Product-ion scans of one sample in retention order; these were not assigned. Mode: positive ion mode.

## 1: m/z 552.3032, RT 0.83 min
peak 86.098 / 5; peak 116.070 / 30; peak 182.092 / 8; peak 210.088 / 6; peak 211.145 / 5; peak 213.123 / 21; peak 229.155 / 100; peak 230.157 / 13; peak 326.210 / 6

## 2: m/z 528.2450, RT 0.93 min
peak 70.066 / 5; peak 116.070 / 41; peak 146.060 / 11; peak 159.092 / 5; peak 181.097 / 70; peak 182.098 / 6; peak 188.070 / 100; peak 189.074 / 16; peak 205.098 / 20; peak 206.100 / 4; peak 209.092 / 56; peak 210.096 / 8; peak 213.121 / 6

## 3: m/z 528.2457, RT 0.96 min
peak 70.065 / 4; peak 116.070 / 35; peak 146.060 / 12; peak 181.096 / 56; peak 182.098 / 7; peak 188.070 / 100; peak 189.073 / 14; peak 205.097 / 22; peak 209.092 / 56; peak 210.094 / 6; peak 213.124 / 4

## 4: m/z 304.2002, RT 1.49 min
peak 70.068 / 10; peak 84.082 / 43; peak 110.071 / 100; peak 129.100 / 14; peak 166.062 / 26; peak 167.064 / 5; peak 178.135 / 17; peak 190.134 / 7; peak 197.166 / 10; peak 214.192 / 6; peak 223.156 / 16; peak 229.153 / 28; peak 233.138 / 8; peak 234.123 / 8; peak 251.152 / 11

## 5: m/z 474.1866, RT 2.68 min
peak 70.066 / 5; peak 138.052 / 10; peak 169.134 / 9; peak 215.139 / 100; peak 216.143 / 11; peak 235.068 / 12; peak 237.120 / 49; peak 263.063 / 17; peak 281.072 / 16; peak 360.115 / 5; peak 366.097 / 10; peak 378.129 / 97; peak 379.129 / 8; peak 394.094 / 9; peak 412.100 / 14; peak 413.104 / 6; peak 447.157 / 6; peak 465.170 / 10

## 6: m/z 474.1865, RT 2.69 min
peak 138.053 / 10; peak 213.125 / 7; peak 215.139 / 98; peak 216.142 / 12; peak 235.067 / 10; peak 237.120 / 54; peak 241.087 / 6; peak 263.063 / 23; peak 281.074 / 19; peak 289.107 / 7; peak 292.132 / 7; peak 360.116 / 7; peak 366.093 / 9; peak 378.126 / 100; peak 379.127 / 13; peak 394.095 / 11; peak 412.105 / 17; peak 465.164 / 11

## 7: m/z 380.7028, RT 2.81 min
peak 70.065 / 16; peak 91.053 / 7; peak 119.049 / 11; peak 136.075 / 76; peak 137.079 / 7; peak 147.044 / 5; peak 169.133 / 10; peak 175.117 / 5; peak 215.138 / 100; peak 216.142 / 17; peak 233.128 / 6; peak 255.144 / 5; peak 272.171 / 12

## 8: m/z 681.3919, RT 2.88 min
peak 147.076 / 9; peak 240.133 / 11; peak 244.129 / 100; peak 245.132 / 13; peak 311.208 / 5; peak 321.192 / 8; peak 339.202 / 27; peak 340.205 / 5; peak 343.197 / 6; peak 410.276 / 14; peak 438.271 / 24; peak 439.274 / 5; peak 681.392 / 43

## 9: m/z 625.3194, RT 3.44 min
peak 173.129 / 5; peak 209.092 / 5; peak 217.118 / 26; peak 409.206 / 5; peak 477.987 / 5; peak 540.004 / 9; peak 622.028 / 100; peak 623.031 / 23

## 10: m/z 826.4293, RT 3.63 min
peak 183.149 / 9; peak 211.144 / 9; peak 212.102 / 11; peak 309.156 / 4; peak 325.186 / 14; peak 394.244 / 3; peak 405.208 / 3; peak 422.239 / 10; peak 502.250 / 31; peak 503.254 / 8; peak 507.329 / 6; peak 535.323 / 10; peak 536.324 / 3; peak 592.344 / 3; peak 616.291 / 6; peak 713.346 / 10; peak 714.348 / 4; peak 826.430 / 100

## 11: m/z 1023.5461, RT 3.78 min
peak 244.129 / 21; peak 256.128 / 4; peak 299.134 / 7; peak 341.218 / 9; peak 369.213 / 7; peak 394.209 / 8; peak 412.219 / 16; peak 513.267 / 4; peak 655.341 / 40; peak 656.344 / 12; peak 667.340 / 5; peak 752.431 / 6; peak 762.415 / 14; peak 763.407 / 8; peak 780.424 / 46; peak 781.427 / 18; peak 782.429 / 5; peak 1023.546 / 100

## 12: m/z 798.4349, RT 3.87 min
peak 183.149 / 14; peak 212.103 / 17; peak 256.130 / 17; peak 299.135 / 9; peak 333.177 / 5; peak 341.218 / 22; peak 342.221 / 5; peak 369.213 / 9; peak 412.219 / 6; peak 413.203 / 10; peak 430.229 / 100; peak 431.233 / 24; peak 640.366 / 5; peak 798.434 / 54

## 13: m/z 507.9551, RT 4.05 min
peak 70.065 / 16; peak 86.097 / 20; peak 127.086 / 71; peak 129.102 / 21; peak 136.075 / 23; peak 155.081 / 100; peak 159.091 / 29; peak 175.118 / 32; peak 183.149 / 22; peak 185.164 / 47; peak 211.143 / 18; peak 213.160 / 31; peak 229.155 / 28; peak 240.170 / 21; peak 256.144 / 21; peak 268.165 / 22; peak 464.752 / 35; peak 465.253 / 22

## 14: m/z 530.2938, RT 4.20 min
peak 70.065 / 6; peak 120.079 / 7; peak 127.085 / 29; peak 155.080 / 52; peak 156.084 / 5; peak 183.148 / 4; peak 217.130 / 5; peak 229.153 / 100; peak 230.156 / 16; peak 284.137 / 9; peak 302.147 / 6; peak 376.222 / 5

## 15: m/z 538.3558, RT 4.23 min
peak 70.066 / 6; peak 169.132 / 8; peak 183.147 / 29; peak 197.126 / 6; peak 211.143 / 52; peak 212.145 / 8; peak 229.153 / 100; peak 230.156 / 14; peak 310.210 / 12; peak 328.219 / 5; peak 538.355 / 11

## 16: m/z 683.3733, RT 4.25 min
peak 127.086 / 34; peak 147.112 / 6; peak 155.080 / 100; peak 183.148 / 12; peak 240.168 / 28; peak 244.091 / 7; peak 268.163 / 57; peak 269.167 / 9; peak 284.137 / 9; peak 339.237 / 18; peak 367.233 / 18; peak 374.236 / 8; peak 399.165 / 16; peak 452.320 / 8; peak 480.314 / 7; peak 489.262 / 11; peak 527.220 / 11; peak 683.374 / 10

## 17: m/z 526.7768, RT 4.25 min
peak 70.064 / 9; peak 115.085 / 10; peak 120.079 / 64; peak 127.084 / 8; peak 132.080 / 7; peak 136.074 / 14; peak 147.111 / 9; peak 155.079 / 11; peak 159.090 / 100; peak 160.093 / 14; peak 170.061 / 12; peak 191.116 / 19; peak 198.121 / 10; peak 226.114 / 36; peak 227.119 / 9; peak 229.155 / 19; peak 389.177 / 20; peak 423.254 / 13

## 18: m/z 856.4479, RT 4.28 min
peak 185.163 / 9; peak 213.158 / 22; peak 228.132 / 6; peak 256.143 / 9; peak 284.136 / 17; peak 303.095 / 4; peak 320.121 / 9; peak 326.240 / 9; peak 417.173 / 100; peak 418.176 / 24; peak 440.284 / 15; peak 441.284 / 4; peak 531.214 / 19; peak 532.218 / 5; peak 537.334 / 6; peak 644.297 / 5; peak 856.448 / 40

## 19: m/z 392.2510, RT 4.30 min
peak 86.096 / 19; peak 120.079 / 100; peak 121.083 / 11; peak 130.064 / 6; peak 195.086 / 12; peak 198.127 / 8; peak 233.163 / 17; peak 245.185 / 5; peak 324.143 / 14

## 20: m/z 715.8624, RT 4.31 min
peak 147.075 / 22; peak 212.100 / 5; peak 227.100 / 5; peak 244.126 / 100; peak 245.130 / 16; peak 281.122 / 7; peak 296.194 / 6; peak 299.133 / 5; peak 326.204 / 16; peak 613.328 / 5; peak 713.323 / 27; peak 714.328 / 14

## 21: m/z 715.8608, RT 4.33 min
peak 70.064 / 8; peak 136.075 / 7; peak 147.075 / 30; peak 183.146 / 8; peak 197.128 / 10; peak 211.141 / 6; peak 212.102 / 6; peak 213.121 / 7; peak 227.100 / 8; peak 229.153 / 10; peak 244.126 / 100; peak 245.128 / 20; peak 281.122 / 9; peak 296.195 / 6; peak 299.132 / 10; peak 312.189 / 9; peak 326.202 / 23; peak 713.324 / 10

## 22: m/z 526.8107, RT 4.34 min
peak 70.064 / 10; peak 86.096 / 8; peak 127.085 / 8; peak 155.080 / 8; peak 169.133 / 13; peak 183.148 / 12; peak 229.153 / 100; peak 230.156 / 13; peak 240.157 / 10; peak 254.152 / 6; peak 302.149 / 7; peak 313.687 / 7; peak 353.231 / 6; peak 376.216 / 7; peak 398.739 / 8; peak 410.248 / 7; peak 441.756 / 7; peak 442.262 / 8

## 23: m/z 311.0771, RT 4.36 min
peak 92.048 / 17; peak 108.043 / 33; peak 127.048 / 4; peak 154.059 / 11; peak 155.066 / 8; peak 156.009 / 42; peak 156.075 / 100; peak 157.076 / 6; peak 173.056 / 7; peak 218.021 / 9; peak 230.077 / 5; peak 245.101 / 13; peak 311.077 / 22

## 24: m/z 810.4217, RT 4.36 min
peak 86.095 / 12; peak 131.116 / 25; peak 136.075 / 13; peak 214.154 / 9; peak 225.121 / 17; peak 233.125 / 21; peak 242.147 / 100; peak 243.150 / 12; peak 261.120 / 16; peak 389.178 / 18; peak 405.210 / 21; peak 446.197 / 9; peak 521.770 / 14; peak 644.378 / 10; peak 729.708 / 11; peak 730.041 / 18; peak 730.375 / 9; peak 810.422 / 13

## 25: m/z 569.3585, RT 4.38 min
peak 86.095 / 9; peak 155.079 / 6; peak 155.117 / 8; peak 183.111 / 7; peak 183.147 / 12; peak 200.137 / 100; peak 201.141 / 12; peak 211.141 / 14; peak 217.130 / 5; peak 228.131 / 52; peak 229.151 / 88; peak 230.154 / 12; peak 240.168 / 5; peak 263.135 / 24; peak 268.161 / 5; peak 310.205 / 5; peak 341.216 / 13; peak 342.234 / 11

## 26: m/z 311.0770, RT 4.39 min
peak 92.048 / 21; peak 108.043 / 39; peak 141.052 / 4; peak 154.059 / 12; peak 155.066 / 7; peak 156.009 / 36; peak 156.075 / 100; peak 157.076 / 5; peak 173.056 / 9; peak 218.020 / 7; peak 230.076 / 5; peak 245.100 / 11; peak 311.076 / 16

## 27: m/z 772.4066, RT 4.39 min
peak 86.096 / 15; peak 131.116 / 31; peak 136.073 / 18; peak 175.118 / 8; peak 214.152 / 9; peak 225.119 / 20; peak 233.125 / 23; peak 242.147 / 100; peak 243.149 / 13; peak 261.120 / 19; peak 389.178 / 20; peak 405.207 / 23; peak 464.747 / 18; peak 465.250 / 11; peak 530.332 / 15; peak 645.361 / 8; peak 691.692 / 9; peak 692.024 / 11

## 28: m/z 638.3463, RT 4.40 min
peak 136.073 / 22; peak 185.162 / 20; peak 213.157 / 22; peak 229.152 / 6; peak 233.126 / 6; peak 261.120 / 5; peak 263.136 / 100; peak 264.139 / 17; peak 426.197 / 23; peak 427.200 / 5

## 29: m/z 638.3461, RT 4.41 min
peak 70.065 / 4; peak 136.073 / 28; peak 169.131 / 6; peak 185.162 / 24; peak 197.126 / 5; peak 213.157 / 25; peak 229.152 / 24; peak 233.125 / 6; peak 261.119 / 6; peak 263.135 / 100; peak 264.138 / 15; peak 310.207 / 7; peak 426.196 / 19; peak 427.201 / 5

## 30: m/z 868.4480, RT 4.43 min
peak 101.069 / 17; peak 131.116 / 18; peak 136.073 / 41; peak 233.125 / 36; peak 242.146 / 100; peak 243.149 / 15; peak 249.156 / 25; peak 261.120 / 29; peak 264.131 / 23; peak 277.152 / 17; peak 292.125 / 21; peak 389.177 / 36; peak 405.207 / 81; peak 406.211 / 21; peak 446.196 / 16; peak 807.914 / 16; peak 865.106 / 16; peak 868.449 / 24

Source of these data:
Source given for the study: food metagenome
Acquired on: maXis
Method: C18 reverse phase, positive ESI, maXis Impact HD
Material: food
Extract: ethanol-water
Project: GFOP - Food - Plate1-26;28
Tags: Food, Global FoodOmics, GFOP, Beverage
